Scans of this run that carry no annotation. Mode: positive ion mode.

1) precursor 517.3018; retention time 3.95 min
strong (>30%): 462.2665 480.2778
medium (5-30%): 89.0581 126.0210 133.0848 177.1111 337.2525 463.2692 464.2699 498.2882

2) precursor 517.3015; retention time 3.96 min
strong (>30%): 337.2515 462.2670 480.2772
medium (5-30%): 89.0585 126.0209 133.0847 177.1111 463.2699 464.2686 498.2865

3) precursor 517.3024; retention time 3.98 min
strong (>30%): 337.2505 462.2665 463.2709 480.2781
medium (5-30%): 126.0205 227.1410 319.2434 464.2690 481.2838 498.2873

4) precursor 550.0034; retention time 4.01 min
strong (>30%): 89.0589 133.0853 155.0975 177.1111 221.1381
medium (5-30%): 102.0662 124.0799 146.0926 168.1062 199.1246

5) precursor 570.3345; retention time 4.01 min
strong (>30%): 89.0584 133.0855 177.1117 210.1154 221.1406
medium (5-30%): 102.0659 146.0920 155.0980 166.0882 188.1029

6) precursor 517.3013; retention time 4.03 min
strong (>30%): 462.2672 480.2763
medium (5-30%): 126.0209 199.1466 208.0613 227.1431 337.2512 463.2707 464.2711 498.2850

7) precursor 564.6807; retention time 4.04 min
strong (>30%): 89.0583 102.0655 133.0851 146.0924 155.0984 177.1121 199.1242
medium (5-30%): 124.0785 221.1346 561.2736

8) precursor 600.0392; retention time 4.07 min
strong (>30%): 89.0580 133.0845 177.1122 199.1225
medium (5-30%): 87.0425 168.1033 188.1012 210.1187 221.1370 265.1614

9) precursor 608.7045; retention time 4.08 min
strong (>30%): 89.0583 133.0849 177.1112 199.1250
medium (5-30%): 102.0647 124.0797 155.0971 221.1369 243.1491 265.1650

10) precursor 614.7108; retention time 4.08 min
strong (>30%): 89.0583 133.0853 177.1117
medium (5-30%): 80.0546 87.0436 102.0661 124.0798 188.0982 199.1262 221.1365

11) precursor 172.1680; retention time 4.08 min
strong (>30%): 172.1694
medium (5-30%): 81.0728 112.1148 114.0891 126.0946 130.0593 130.1276 131.9692 150.0081 153.0888

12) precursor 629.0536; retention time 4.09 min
strong (>30%): 89.0584 133.0849 177.1100 221.1357
medium (5-30%): 102.0680 155.0981 210.1148 232.1234 243.1493 287.1765

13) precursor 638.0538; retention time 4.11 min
strong (>30%): 89.0585 133.0850 177.1100
medium (5-30%): 87.0409 155.0986 199.1270 221.1374 243.1467 265.1654 309.1895

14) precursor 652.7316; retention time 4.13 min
strong (>30%): 89.0588 117.0895 124.0805 133.0840 177.1129 221.1412 243.1463
medium (5-30%): 87.0421 168.1083 199.1219

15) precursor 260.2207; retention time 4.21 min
strong (>30%): 260.2193
medium (5-30%): 214.2176
weak (<5%): 85.0986 88.0748 116.0683 184.1182 198.0906 198.1827 230.0384 249.0719

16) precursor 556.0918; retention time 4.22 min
strong (>30%): 89.0588 124.0815 133.0847 177.1109 221.1403 455.2946
medium (5-30%): 87.0427 146.0939 155.0990 199.1239

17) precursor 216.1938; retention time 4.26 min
strong (>30%): 216.1937
medium (5-30%): 133.9283 160.9674 170.1864 176.9808 193.0230 204.8839
weak (<5%): 145.9637 198.1819

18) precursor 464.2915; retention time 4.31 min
strong (>30%): 335.2308 336.2398 410.2652 428.2769 429.2822 446.2949
medium (5-30%): 126.0197 215.1747 227.1406 339.2659

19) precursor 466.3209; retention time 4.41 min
strong (>30%): 337.2534 412.2846 430.2957
medium (5-30%): 199.1475 209.1332 319.2419 413.2883 431.2999 448.3041 466.3163

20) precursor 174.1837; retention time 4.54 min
strong (>30%): 174.1855
medium (5-30%): 132.0073 156.1764
weak (<5%): 114.0297 128.0017 128.9834 130.0155 153.9573 155.9765

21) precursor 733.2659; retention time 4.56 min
strong (>30%): 733.2722
medium (5-30%): 133.0838 199.0964 224.1592 244.2287 252.1626 387.0940 526.7604 535.3129 545.2803

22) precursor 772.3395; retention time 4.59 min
strong (>30%): 193.0463 385.0858 386.1046 429.1118 755.3092 772.3378
medium (5-30%): 133.0848 369.1557 430.1229 768.4717

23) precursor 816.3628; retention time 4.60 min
strong (>30%): 89.0583 193.0518 359.0736 385.0911 429.1141 816.3610
medium (5-30%): 133.0836 386.0970 430.1228 717.0461

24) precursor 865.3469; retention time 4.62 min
strong (>30%): 865.3454
medium (5-30%): 124.0774 193.0479 215.0309 237.0745 239.1775 386.0861 861.3930 861.9593 862.4022

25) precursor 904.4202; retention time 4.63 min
strong (>30%): 89.0593 133.0850 193.0450 385.0915 429.1170 887.3808 904.4172
medium (5-30%): 341.0639 386.0845 387.0957

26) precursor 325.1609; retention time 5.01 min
strong (>30%): 325.1580
medium (5-30%): 82.0731 119.9787 123.1131 174.9923 323.1840
weak (<5%): 135.0020 146.1077 215.0236 245.1520

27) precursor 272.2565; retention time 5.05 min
strong (>30%): 254.2458 272.2543
medium (5-30%): 166.0353 212.2347 223.0190 255.2505 256.2627 270.1555
weak (<5%): 77.0070 86.0471

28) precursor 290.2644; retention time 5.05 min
strong (>30%): 242.2468 290.2675
medium (5-30%): 122.0783
weak (<5%): 88.0719 103.0564 116.0709 153.1194 272.2686 283.9005 288.2510

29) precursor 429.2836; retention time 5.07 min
strong (>30%): 429.2789
medium (5-30%): 89.0593 133.0631 145.0975 157.1036 260.0673 307.1973 396.7832 406.1627 427.7498

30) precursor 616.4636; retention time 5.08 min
strong (>30%): 227.9250 245.9368 246.9229 247.9310 290.9250 393.9681 455.9839 477.9914 540.0074 616.4682

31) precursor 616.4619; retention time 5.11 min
strong (>30%): 245.9368 247.9335 269.9340 289.9394 331.9542 393.9695 413.9739 540.0051 558.0146 616.4692

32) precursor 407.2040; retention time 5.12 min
strong (>30%): 407.2040
medium (5-30%): 83.0454 121.1035 149.1313 163.1484 203.9780 287.1498 366.8939 370.1468 405.1916

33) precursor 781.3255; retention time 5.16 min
strong (>30%): 721.2973 781.3357
medium (5-30%): 145.1058 157.0980 182.0900 330.9760 375.2170 384.2339 677.7059 723.2985

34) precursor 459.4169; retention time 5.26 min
strong (>30%): 230.2103 391.1494
medium (5-30%): 202.2133 212.2018 230.2433 231.2070 373.1418 392.1277 409.1549 414.1631

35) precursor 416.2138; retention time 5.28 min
strong (>30%): 119.0841
medium (5-30%): 120.0881 135.0798
weak (<5%): 103.0469 129.0536 133.0671 281.1374 281.1728 416.2195

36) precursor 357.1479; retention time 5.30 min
strong (>30%): 357.1467
medium (5-30%): 85.0262 122.1038 145.0994 283.1775 298.2847 304.8449 314.1785 333.1948 339.2346

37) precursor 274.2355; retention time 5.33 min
strong (>30%): 212.1990 212.2366 254.2462 255.2482
medium (5-30%): 184.2061 213.2033 224.2355 246.2415 272.2555 274.2352

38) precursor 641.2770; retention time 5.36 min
strong (>30%): 641.2782
medium (5-30%): 199.1462 313.2761 519.2510 521.2338 581.2581 582.2521 639.2958
weak (<5%): 461.2098 579.2787

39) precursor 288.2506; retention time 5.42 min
strong (>30%): 226.2151 288.2507
medium (5-30%): 106.0837 116.0699 227.2170 242.2493 246.2442
weak (<5%): 227.1478 238.8454 253.2108

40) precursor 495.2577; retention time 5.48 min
strong (>30%): 175.1458 495.2582
medium (5-30%): 133.1000 176.1510 184.0724 375.2196 377.1943 415.2390 416.2298 493.2447

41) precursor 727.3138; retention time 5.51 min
strong (>30%): 725.3377 727.3214
medium (5-30%): 183.1163 221.1381 225.1620 413.2695 607.2669 665.3221 667.2904 668.3032

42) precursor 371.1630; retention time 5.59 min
strong (>30%): 371.1594
medium (5-30%): 85.0274 95.0117 109.1013 157.0135 172.0052 217.1892 284.2710 286.1652 329.1678

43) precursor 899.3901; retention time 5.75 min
strong (>30%): 839.3671 897.4031 899.3940
medium (5-30%): 277.2033 338.2228 599.2837 779.3527 780.3707 895.4199 896.3970

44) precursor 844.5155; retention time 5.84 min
strong (>30%): 459.2488 518.3206 519.3267
medium (5-30%): 146.9796 313.2768 371.1592 520.3255 840.4055 841.3908 841.4170

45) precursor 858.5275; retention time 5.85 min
strong (>30%): 459.2491 518.3207
medium (5-30%): 133.0842 460.2468 519.3286 742.4617 854.3755 855.0522 855.3840 855.4448

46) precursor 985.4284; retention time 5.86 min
strong (>30%): 985.4355
medium (5-30%): 157.0994 184.0690 193.0973 237.1633 363.2212 587.3494 731.4240 923.4193 983.4529

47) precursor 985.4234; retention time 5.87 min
strong (>30%): 985.4362
medium (5-30%): 169.1004 303.2091 363.2308 465.2314 625.3000 645.2948 925.4243 982.4609 983.4425

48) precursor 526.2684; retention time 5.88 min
strong (>30%): 405.2243 465.2472 523.2873 526.2698
medium (5-30%): 119.0842 147.1161 203.1775 345.1975 466.2487 524.2889

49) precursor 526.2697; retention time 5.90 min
strong (>30%): 345.2045 405.2242 465.2445 526.2689
medium (5-30%): 121.0995 147.1175 203.1796 463.2706 466.2480 523.2844

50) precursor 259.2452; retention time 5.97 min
strong (>30%): 230.2471 240.2303 259.2451
medium (5-30%): 212.2364 231.2494
weak (<5%): 85.1000 213.2382 241.2337

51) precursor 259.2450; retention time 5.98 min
strong (>30%): 230.2464 240.2317 259.2446
medium (5-30%): 212.2367 231.2499 241.2346
weak (<5%): 90.0518 213.2406

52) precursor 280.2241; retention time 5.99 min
strong (>30%): 280.2231
medium (5-30%): 95.0853 109.0991 181.1229
weak (<5%): 83.0508 93.0679 136.0280 153.0908 205.1189 243.2033

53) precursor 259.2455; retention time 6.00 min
strong (>30%): 230.2466 240.2310 259.2443
medium (5-30%): 212.2366 231.2508 241.2330

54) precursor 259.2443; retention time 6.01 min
strong (>30%): 230.2466 240.2310 259.2451
medium (5-30%): 212.2359 231.2494 241.2341
weak (<5%): 213.2401

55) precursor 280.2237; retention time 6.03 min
strong (>30%): 280.2238
medium (5-30%): 231.1126 245.0845
weak (<5%): 83.0854 109.1015 123.1182 127.1181 165.0372 201.0494 261.2237

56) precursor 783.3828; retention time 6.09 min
strong (>30%): 781.3969 783.3743
medium (5-30%): 481.2925 603.3458 663.3297 721.3778 722.3832 723.3539 779.3698 780.3818

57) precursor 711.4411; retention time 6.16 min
strong (>30%): 89.0583 133.0847 177.1130 709.3425 709.4492 709.7832 711.4412
medium (5-30%): 85.0987 87.0421 221.1379

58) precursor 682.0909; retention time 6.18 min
strong (>30%): 89.0594 133.0845 177.1094 680.1006 680.4396 682.0865
medium (5-30%): 221.1352 247.2043 291.2275 451.2315

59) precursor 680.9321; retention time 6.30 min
strong (>30%): 89.0591 133.0847 680.9328
medium (5-30%): 177.1110 247.2045 291.2319 670.4480 672.4173 678.4542 678.9572

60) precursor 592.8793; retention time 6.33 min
strong (>30%): 89.0588 133.0849 177.1126 584.3669 592.8814
medium (5-30%): 221.1383 247.2040 291.2302 584.8707 590.4050

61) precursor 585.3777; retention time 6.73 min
strong (>30%): 582.3325 585.3740
medium (5-30%): 89.0578 133.0842 177.1119 522.3104 574.3776 582.8962 583.3478 583.3875

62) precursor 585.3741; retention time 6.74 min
strong (>30%): 582.3328 585.3751
medium (5-30%): 89.0580 133.0858 177.1108 522.3113 574.3854 582.8954 583.3439 583.3889

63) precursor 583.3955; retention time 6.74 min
strong (>30%): 581.3304
medium (5-30%): 89.0589 133.0858 177.1093 401.2635 461.2866 462.2943 521.3082 522.3108 583.3995

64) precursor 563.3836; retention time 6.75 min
strong (>30%): 89.0584 133.0843 144.0788 177.1106 552.3729 552.8683 560.8835 561.3835
medium (5-30%): 85.0993 276.1586

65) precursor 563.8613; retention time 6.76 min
strong (>30%): 563.8610
medium (5-30%): 89.0591 133.0843 166.0926 188.0995 254.1421 552.3683 552.8689 560.8860 561.3833

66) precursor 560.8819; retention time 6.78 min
strong (>30%): 89.0593 133.0848 177.1102 210.1138 221.1355 254.1385 259.2438 379.2927 552.3807 560.8861

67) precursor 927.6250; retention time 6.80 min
strong (>30%): 927.6245
medium (5-30%): 923.6717 925.4766
weak (<5%): 89.0581 133.0846 625.3738 865.4608 923.4942 924.5012 924.6738

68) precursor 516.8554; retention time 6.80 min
strong (>30%): 89.0584 133.0842 166.0872 177.1131 186.1240 188.1026 417.7419 508.3426 508.8403 516.8550

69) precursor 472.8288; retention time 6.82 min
strong (>30%): 89.0583 133.0850 166.0899 232.1296 373.2144 464.3146
medium (5-30%): 144.0771 177.1112 188.1003 210.1157

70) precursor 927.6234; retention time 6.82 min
strong (>30%): 927.6248
medium (5-30%): 923.6711 925.4792
weak (<5%): 89.0586 133.0845 685.3989 865.4572 923.4900 924.5078 924.6829

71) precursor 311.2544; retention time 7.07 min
strong (>30%): 311.2564
medium (5-30%): 121.0896 214.0680 279.7789
weak (<5%): 123.1002 199.1724 268.2625 270.3119 309.1345

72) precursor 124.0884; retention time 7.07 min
strong (>30%): 124.0858
weak (<5%): 79.0518 113.9637

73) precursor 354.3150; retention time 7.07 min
strong (>30%): 313.2921 331.3001 332.3022 349.3341 354.3145
medium (5-30%): 83.0838 99.0537 125.1339 178.0369 249.9811

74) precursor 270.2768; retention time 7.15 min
strong (>30%): 270.2775
medium (5-30%): 195.1185 228.2348
weak (<5%): 111.1118 136.0587 213.0871 229.2402 247.2243 267.9791 268.2421

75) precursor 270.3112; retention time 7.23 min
strong (>30%): 83.0836 99.0801 128.0454 145.1019 185.1331 227.8770 254.2529 268.2567

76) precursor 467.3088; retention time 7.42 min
strong (>30%): 467.3088
medium (5-30%): 89.0583 133.0842 166.0903
weak (<5%): 144.0770 177.1084 188.1013 254.1393 351.1991 456.3175

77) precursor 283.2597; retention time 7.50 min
strong (>30%): 283.2607
medium (5-30%): 85.0271 92.0153 133.0842 157.1109
weak (<5%): 181.1572

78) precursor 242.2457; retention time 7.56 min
strong (>30%): 242.2456
medium (5-30%): 84.0810 95.0832 97.1009 162.0714 224.0217

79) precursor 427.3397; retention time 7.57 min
strong (>30%): 427.3406
weak (<5%): 117.0872 134.0492 141.9373 151.0194 159.1220 284.2695 312.2991 367.2811 425.2872

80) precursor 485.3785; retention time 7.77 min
strong (>30%): 485.3723
medium (5-30%): 81.0720 86.0636 89.0581 133.0920 228.2440 366.7454 482.3517 483.3699
weak (<5%): 175.1306

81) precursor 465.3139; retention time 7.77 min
strong (>30%): 465.3203
medium (5-30%): 89.0576 102.0701 133.0834 223.0643 225.0443 391.3264 405.2962 463.3022 463.3467

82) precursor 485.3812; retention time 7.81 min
strong (>30%): 485.3819
medium (5-30%): 483.3329
weak (<5%): 87.0414 113.0614 241.1310 254.1434 255.1469 273.1569 423.2215 482.3674

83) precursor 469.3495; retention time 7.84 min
strong (>30%): 469.3504
medium (5-30%): 85.1012 409.3220 466.3187 467.3308
weak (<5%): 111.1168 133.0907 135.1085 347.3465 410.3508

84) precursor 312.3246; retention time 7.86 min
strong (>30%): 312.3257
medium (5-30%): 83.0828 109.0979 156.1405 200.1977 310.3202
weak (<5%): 124.1204 153.1379 228.2047 268.2992

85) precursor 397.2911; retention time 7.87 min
strong (>30%): 397.2870
medium (5-30%): 139.0762 199.1670 259.0659 269.2032 299.1506 305.1837 395.1773
weak (<5%): 395.2225

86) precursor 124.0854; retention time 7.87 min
strong (>30%): 124.0855
weak (<5%): 79.0503 83.0587

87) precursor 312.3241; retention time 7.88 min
strong (>30%): 312.3280
medium (5-30%): 144.1366 201.1600 265.1186 310.3045
weak (<5%): 113.0597 135.1166 189.1264 252.8707

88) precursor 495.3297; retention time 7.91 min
strong (>30%): 311.2926 495.3244
medium (5-30%): 89.0592 124.0820 133.0848 177.1107 199.1191 267.2639 312.2968 493.3511

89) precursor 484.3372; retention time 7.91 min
strong (>30%): 311.2926 312.3015
medium (5-30%): 83.0861 117.0919 123.1127 176.9983 188.0962 210.1156 272.7198 292.7070

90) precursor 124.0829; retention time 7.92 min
strong (>30%): 124.0861
weak (<5%): 107.0500 107.0608

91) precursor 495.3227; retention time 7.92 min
strong (>30%): 311.2927 495.3238
medium (5-30%): 89.0592 133.0848 177.1089 312.2959
weak (<5%): 87.0424 97.0999 311.2575 493.3474

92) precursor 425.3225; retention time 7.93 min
strong (>30%): 425.3221
medium (5-30%): 376.3734
weak (<5%): 98.9864 189.0979 310.3083 352.1008 380.8343 381.3917 423.1996 423.2357

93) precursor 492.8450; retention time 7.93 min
strong (>30%): 89.0603 311.2965
medium (5-30%): 115.0988 131.0731 133.0868 297.2859 312.2839 379.2687 433.3269 474.8614

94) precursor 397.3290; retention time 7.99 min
strong (>30%): 397.3285
weak (<5%): 133.0818 184.8925 188.0124 201.0661 267.0948 292.7722 309.3289 337.0954 394.7780

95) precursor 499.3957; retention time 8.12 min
strong (>30%): 499.3959
medium (5-30%): 97.1018 98.9836 117.0921 168.9701 169.1256 279.2092 311.2846 497.2736 497.3447

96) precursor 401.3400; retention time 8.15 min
strong (>30%): 401.3371
medium (5-30%): 175.1060 193.1213 233.1521 275.2428 283.2670 303.2308 384.3267 399.2746 399.3095

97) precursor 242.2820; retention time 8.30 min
strong (>30%): 242.2841
medium (5-30%): 85.0992 99.1129 125.0964 200.2034 202.8709

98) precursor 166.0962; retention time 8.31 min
strong (>30%): 124.0858 166.0972
medium (5-30%): 83.0578 133.0880 148.0815 150.0637
weak (<5%): 109.0989

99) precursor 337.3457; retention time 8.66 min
strong (>30%): 337.3430
medium (5-30%): 81.0689 83.0872 99.1179 109.0998 123.1147 259.1151 274.1251 319.3422 321.3089

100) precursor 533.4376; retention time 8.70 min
strong (>30%): 339.3239 340.3251
medium (5-30%): 166.1272 175.1322 278.2188 281.0543 282.2800 359.0379 531.3539 531.5388

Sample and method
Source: Homo sapiens
MS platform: maXis
Preparation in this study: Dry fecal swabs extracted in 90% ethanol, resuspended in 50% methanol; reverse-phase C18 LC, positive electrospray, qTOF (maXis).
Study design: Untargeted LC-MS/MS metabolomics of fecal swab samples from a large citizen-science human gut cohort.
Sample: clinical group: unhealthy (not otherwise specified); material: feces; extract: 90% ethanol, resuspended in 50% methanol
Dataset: AmericanGut3K dataset
